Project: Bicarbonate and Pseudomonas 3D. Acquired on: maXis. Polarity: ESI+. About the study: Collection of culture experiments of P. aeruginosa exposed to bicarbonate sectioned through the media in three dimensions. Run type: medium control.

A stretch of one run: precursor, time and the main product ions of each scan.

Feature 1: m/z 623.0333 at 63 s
strong (>30%): 127.9582 268.9225 286.9947 293.9361 295.2052 336.9393 348.9614 382.8072 393.9796 397.8871 413.9755 414.0063 432.8036 436.7577 467.4504 474.9279 477.9304 477.9738 478.1781 478.9912 488.8076 508.7840 512.7462 522.7873 524.9529 538.0176 540.0052 541.0048 558.0058 564.7703 586.7333 608.3600 615.7216 621.2038 623.0301
medium (5-30%): 549.8016

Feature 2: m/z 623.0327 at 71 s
strong (>30%): 295.1947 300.9257 415.9692 452.9607 540.0075 621.5253 623.0261
medium (5-30%): 234.8696 268.9288 306.0472 325.0452 335.2154 349.2322 349.9644 353.9620 354.9537 358.8629 365.9733 382.4297 390.8957 393.9711 396.7971 406.0645 411.4295 411.9792 416.9637 424.8179 441.8442 455.9996 463.8341 476.0027 477.9765 541.0173 557.7532 568.7354 616.7178

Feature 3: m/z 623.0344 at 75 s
strong (>30%): 245.9331 251.0216 283.0277 290.9273 305.0115 364.8255 413.9754 415.9636 477.9936 490.7996 495.9964 509.9989 540.0112 623.0388
medium (5-30%): 269.9825 289.9381 291.9385 300.9254 304.8761 313.2101 332.2809 353.9617 390.1333 393.9786 435.9887 457.9831 474.7019 475.9933 476.0280 478.9861 486.6952 541.0316 548.2684 558.0156 558.1283 575.3193

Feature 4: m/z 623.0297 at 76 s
strong (>30%): 206.9665 268.9415 272.9955 276.9311 313.1995 331.9620 351.9649 355.9427 357.2039 362.8840 378.1536 393.9709 411.3000 413.0353 454.8701 455.9827 456.4910 458.3403 474.7927 477.9766 478.0097 478.8337 538.8698 539.9956 540.0702 551.0970 558.0173 580.0251 602.0165 621.4949 623.0312
medium (5-30%): 372.7192 450.9740 478.9903 501.7858 538.5791

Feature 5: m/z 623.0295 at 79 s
strong (>30%): 274.9304 426.4540 477.9869 540.0097 546.8593 558.0181 577.6487 620.3116 623.0243
medium (5-30%): 273.0483 286.9439 288.1067 289.9383 304.8694 319.1482 333.9500 348.0852 360.0424 373.9601 386.0337 392.8316 415.8197 441.1508 475.9903 476.9916 489.0972 539.0594 540.1492 559.0494 563.1317 564.8169 581.4674 618.5108

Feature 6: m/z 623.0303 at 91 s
strong (>30%): 226.1122 285.9513 292.9209 309.9471 340.2012 341.2543 352.9341 372.0097 373.2337 374.8792 393.9905 413.9733 415.9736 430.9233 431.0884 438.9406 457.9704 477.9965 478.9992 492.8187 500.0599 522.9137 529.5483 540.0047 541.0409 558.0110 597.0474 623.0347
medium (5-30%): 210.9231 323.9064 381.9397 409.0016 425.8834 455.9944

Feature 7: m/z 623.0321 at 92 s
strong (>30%): 188.9600 245.9394 279.9462 301.1393 306.2348 311.9450 311.9696 331.0031 332.9335 334.9131 337.2052 352.0198 357.1927 370.9447 371.2702 374.6983 376.8214 391.9809 393.9708 418.8326 425.3298 445.0587 445.1635 456.0072 472.8070 475.9891 477.9926 491.0684 496.8026 500.0955 506.7631 519.9926 539.9959 557.9966 558.0132 623.0316

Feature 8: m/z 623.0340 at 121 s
strong (>30%): 125.9936 135.0280 221.1008 291.9352 322.8661 341.3975 353.9842 359.2469 369.8276 371.9714 372.8613 391.8707 393.9708 395.9658 410.8287 413.9741 415.9702 468.8001 475.9880 478.0034 540.0097 541.0060 558.0179 559.0821
medium (5-30%): 288.0391 314.0127 358.3884 361.1973 368.9642 411.1752 416.7726 455.9774 560.7283 562.7305 588.7756 623.0398

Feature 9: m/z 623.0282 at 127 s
strong (>30%): 176.9833 183.0263 212.9112 213.0795 277.0440 292.9859 295.1436 310.9140 314.2068 331.0505 331.9455 339.0074 339.2344 341.2326 372.8694 374.9604 375.2183 388.8745 416.9557 446.8516 475.9972 477.9953 478.0301 481.9582 522.7825 528.8127 533.3752 540.0084 540.9842 541.0186 543.0685 554.7155 558.0045 564.9070 566.7748 580.0547

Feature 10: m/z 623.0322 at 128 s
strong (>30%): 127.9874 188.0814 226.9681 267.0415 267.9355 269.1114 309.9544 314.7920 332.9302 337.9213 345.2504 355.1935 359.2133 364.7993 365.4032 372.9423 390.8369 393.9751 415.9639 420.8899 455.9837 456.1817 461.8116 462.3799 472.0168 475.9863 478.0039 478.9953 484.0244 539.7291 540.0009 543.5550 550.7526 558.0303 620.9458 623.0364

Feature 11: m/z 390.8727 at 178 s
strong (>30%): 122.0705 127.0842 143.0801 155.0829 166.0587 167.0915 171.0744 175.1203 178.0602 183.1535 195.0870 228.1007 251.1165 252.1178 253.0163 255.1447 268.1642 270.1495 274.1488 276.1515 285.1493 287.1662 295.1437 312.1631 329.1949 347.1948 353.2141 365.1563 366.1649
medium (5-30%): 110.0704 115.0869 116.0693 139.8825 158.0957 179.0946 308.8881

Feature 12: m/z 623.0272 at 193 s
strong (>30%): 125.9871 129.1007 157.0972 170.0242 171.1249 190.0904 194.9972 223.1809 306.0578 339.1942 343.0159 355.2236 386.2254 393.9633 396.0691 398.9583 413.9900 416.9680 418.1633 420.8900 449.8568 453.7778 454.8327 455.9696 457.9837 471.2960 475.9905 477.9954 485.1448 499.1230 540.0033 541.0029 550.8693 561.0633 563.0991 623.0327
